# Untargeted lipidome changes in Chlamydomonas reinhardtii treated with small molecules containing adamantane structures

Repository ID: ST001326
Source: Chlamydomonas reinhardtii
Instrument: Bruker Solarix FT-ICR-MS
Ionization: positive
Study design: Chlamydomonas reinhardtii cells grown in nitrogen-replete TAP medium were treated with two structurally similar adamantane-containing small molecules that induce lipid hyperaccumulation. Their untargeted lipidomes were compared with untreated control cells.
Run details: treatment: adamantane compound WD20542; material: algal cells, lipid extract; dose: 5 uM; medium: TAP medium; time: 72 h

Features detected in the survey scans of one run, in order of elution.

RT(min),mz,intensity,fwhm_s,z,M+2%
21.88,1513.523,5.2e6,10,3,-
21.88,191.126,4.9e6,12,-,-
21.88,2257.293,4.7e6,6,1,-
21.88,667.497,4.4e6,11,1,-
21.88,923.487,4.3e6,10,1,-
21.88,790.500,4.1e6,11,1,-
21.88,769.401,3.1e6,5,-,-
21.88,805.464,2.7e6,9,-,-
21.88,755.444,2.6e6,10,2,-
21.89,1511.365,4.0e6,10,1,41
21.89,1536.959,2.3e6,13,1,55
21.89,1510.126,2.0e6,11,-,-
21.89,191.135,1.9e6,7,-,-
21.91,633.494,5.0e6,13,1,-
21.91,1701.897,3.9e6,11,-,-
21.91,790.450,2.7e6,14,1,-
21.92,834.490,7.1e6,3,-,-
21.92,1704.021,1.9e6,10,-,-
21.93,391.256,2.6e6,8,2,-
21.93,720.522,2.5e6,11,-,-
21.93,905.547,2.3e6,17,1,-
21.93,956.547,2.2e6,5,-,-
21.93,651.485,2.1e6,20,-,-
21.93,765.599,2.0e6,3,-,-
21.94,782.489,3.3e6,16,1,-
21.94,633.474,2.9e6,18,1,-
21.94,1513.734,2.6e6,3,-,-
21.94,772.552,2.2e6,21,-,-
21.94,772.506,2.1e6,4,-,-
21.95,1580.936,6.8e6,8,1,56
21.95,767.497,3.0e6,4,-,-
21.95,772.528,2.6e6,15,1,-
21.95,254.844,2.4e6,4,-,-
21.95,1928.516,2.1e6,5,-,-
21.95,1580.472,2.0e6,7,1,60
21.95,1580.708,2.0e6,7,-,-
21.96,766.542,6.1e6,3,1,-
21.96,1932.065,5.0e6,6,-,-
21.96,1940.420,4.5e6,42,-,-
21.96,667.478,2.9e6,3,-,-
21.97,766.565,8.0e6,19,-,-
21.97,903.532,3.9e6,17,1,-
21.98,417.232,4.4e6,9,2,-
21.98,782.440,3.3e6,14,1,-
21.99,391.256,2.4e6,8,-,-
22.03,904.499,1.9e6,8,-,-
22.05,645.608,2.6e6,5,-,-
22.07,1923.745,2.8e6,11,-,-
22.07,391.278,2.1e6,12,-,-
22.08,835.468,2.7e6,4,-,-
22.09,903.495,2.4e6,5,-,-
22.13,956.556,2.5e6,10,-,-
22.16,645.626,2.7e6,10,-,-
22.16,645.160,2.1e6,9,-,-
22.17,748.533,2.0e6,13,-,-
22.17,792.545,2.0e6,13,-,-
22.18,730.505,3.7e6,15,1,-
22.18,587.439,2.0e6,12,1,-
22.19,730.527,3.1e6,11,1,-
22.19,1515.820,2.7e6,7,1,-
22.19,730.426,2.1e6,13,1,-
22.19,928.468,2.0e6,7,-,-
22.20,766.565,8.7e6,6,-,-
22.20,783.541,5.4e6,11,-,-
22.20,1514.914,4.0e6,9,1,51
22.20,798.558,3.7e6,3,-,-
22.20,768.512,3.0e6,5,-,-
22.20,905.510,2.6e6,15,1,-
22.20,383.255,2.6e6,13,2,-
22.20,1514.541,2.1e6,8,1,46
22.20,391.255,1.9e6,6,-,-
22.23,765.534,2.9e6,12,-,-
22.23,784.563,2.5e6,9,1,-
22.23,587.423,1.9e6,12,-,-
22.26,798.534,5.4e6,22,-,-
22.26,798.444,3.4e6,21,1,-
22.27,824.586,2.0e6,43,-,-
22.27,571.430,1.9e6,13,-,-
22.28,764.528,6.6e6,19,-,-
22.28,761.476,2.3e6,10,1,-
22.29,800.506,2.4e6,7,-,-
22.30,760.436,4.1e6,11,1,15
22.32,1940.399,4.6e6,13,-,-
22.32,760.472,4.4e6,10,-,-
22.32,760.382,2.6e6,12,1,-
22.32,799.564,2.3e6,15,-,-
22.33,765.516,3.2e6,22,-,-
22.33,1944.596,2.7e6,7,-,-
22.33,903.499,2.3e6,7,-,-
22.33,799.511,1.9e6,4,-,-
22.34,1932.026,5.3e6,13,-,-
22.34,767.528,4.5e6,7,-,-
22.34,645.654,3.0e6,11,-,-
22.34,784.492,2.7e6,5,1,-
22.35,800.551,3.6e6,15,-,-
22.36,798.509,4.0e6,6,-,-
22.37,1923.768,2.9e6,19,-,-
22.37,769.562,2.0e6,15,-,-
22.39,887.393,3.6e6,8,-,-
22.39,887.318,2.4e6,13,1,37
22.40,930.330,4.9e6,3,1,20
22.40,792.545,3.1e6,13,-,-
22.40,799.541,1.9e6,4,-,-
22.42,465.286,7.9e6,3,2,-
22.42,904.467,3.4e6,5,-,-
22.42,800.525,3.0e6,5,-,-
22.42,935.478,2.0e6,6,1,-
22.43,798.564,3.7e6,10,-,-
22.43,888.429,2.6e6,11,-,-
22.43,790.537,2.5e6,13,-,-
22.43,1843.821,2.5e6,3,-,-
22.43,801.554,2.3e6,21,1,-
22.44,766.540,5.7e6,4,-,-
22.44,831.488,4.7e6,3,-,-
22.44,800.459,2.2e6,20,1,-
22.45,887.466,5.0e6,13,1,32
22.45,764.518,4.2e6,7,-,-
22.46,1843.435,2.5e6,9,1,-
22.47,310.186,3.7e6,11,3,-
22.47,790.558,2.7e6,14,-,-
22.47,1842.427,2.4e6,9,2,-
22.47,232.643,1.9e6,10,-,-
22.49,1843.920,4.9e6,5,-,-
22.49,310.201,4.4e6,9,3,-
22.49,465.324,3.5e6,8,2,-
22.49,935.536,2.7e6,13,-,-
22.49,919.528,2.4e6,18,-,-
22.49,232.648,2.3e6,7,-,-
22.49,310.237,2.0e6,8,3,-
22.49,994.504,1.9e6,7,-,-
22.50,465.340,5.6e6,10,2,-
22.50,764.497,5.3e6,13,-,-
22.50,800.579,5.2e6,11,1,17
22.50,465.801,5.1e6,11,2,-
22.50,810.486,3.3e6,11,-,-
22.50,310.194,2.4e6,8,3,-
22.50,1743.050,2.3e6,11,1,-
22.52,1679.918,5.3e6,11,1,-
22.52,793.579,3.0e6,15,-,-
22.52,891.534,2.3e6,13,-,-
22.52,453.746,2.3e6,6,-,-
22.52,790.527,2.1e6,7,-,-
22.53,1680.036,8.0e6,12,-,-
22.53,1820.988,6.0e6,11,1,50
22.53,810.516,3.6e6,11,1,-
22.53,415.282,2.1e6,13,-,-
22.54,956.425,8.2e6,11,1,-
22.54,903.449,8.2e6,14,1,-
22.54,792.508,8.0e6,9,1,-
22.54,1932.069,5.2e6,20,-,-
22.54,1944.659,2.7e6,15,-,-
22.54,1705.035,2.5e6,11,1,57
22.54,1020.533,2.5e6,12,1,-
22.54,764.482,2.4e6,16,-,-
22.54,1676.020,2.3e6,19,1,-
22.54,920.531,1.9e6,13,1,-
22.55,1678.913,5.2e6,11,-,-
22.55,415.252,4.3e6,15,2,-
22.55,792.461,4.2e6,27,-,-
22.55,478.266,4.0e6,11,2,-
22.55,792.420,3.6e6,11,1,-
22.55,1021.645,2.8e6,13,1,-
22.55,785.573,2.6e6,8,-,-
22.55,451.738,2.5e6,19,2,-
22.55,785.540,2.3e6,7,-,-
22.55,454.725,2.2e6,9,2,-
22.55,956.359,2.1e6,9,1,-
22.55,1678.487,1.9e6,14,1,-
22.55,478.286,1.9e6,11,2,-
22.56,1679.031,7.9e6,13,-,-
22.56,903.379,6.4e6,19,1,-
22.56,1936.246,5.5e6,20,-,-
22.56,911.420,4.6e6,17,1,-
22.56,1040.594,3.0e6,13,1,-
22.56,1821.838,2.5e6,7,-,-
22.56,651.483,2.5e6,12,1,-
22.57,764.520,6.0e6,11,-,-
22.57,1681.039,4.8e6,13,1,-
22.57,633.495,3.9e6,14,-,-
22.57,911.346,2.8e6,36,1,-
22.57,454.256,2.6e6,6,1,-
22.57,725.562,2.4e6,16,1,-
22.57,1749.020,2.3e6,8,1,-
22.58,746.537,8.2e6,15,1,-
22.58,1940.441,4.6e6,20,-,-
22.58,1020.641,4.0e6,12,-,-
22.58,793.465,2.8e6,18,-,-
22.58,752.565,2.5e6,17,-,-
22.58,1103.516,2.5e6,18,-,-
22.58,905.455,2.3e6,9,-,-
22.58,633.468,2.3e6,13,-,-
22.59,836.532,7.9e6,7,1,-
22.59,746.499,3.6e6,12,-,-
22.59,836.398,3.5e6,12,1,-
22.59,771.482,3.4e6,15,-,-
22.59,1194.623,2.3e6,11,1,43
22.59,1672.898,2.3e6,6,1,-
22.59,1674.006,2.2e6,14,1,-
22.59,1679.795,2.1e6,13,1,-
22.60,752.599,4.1e6,17,1,-
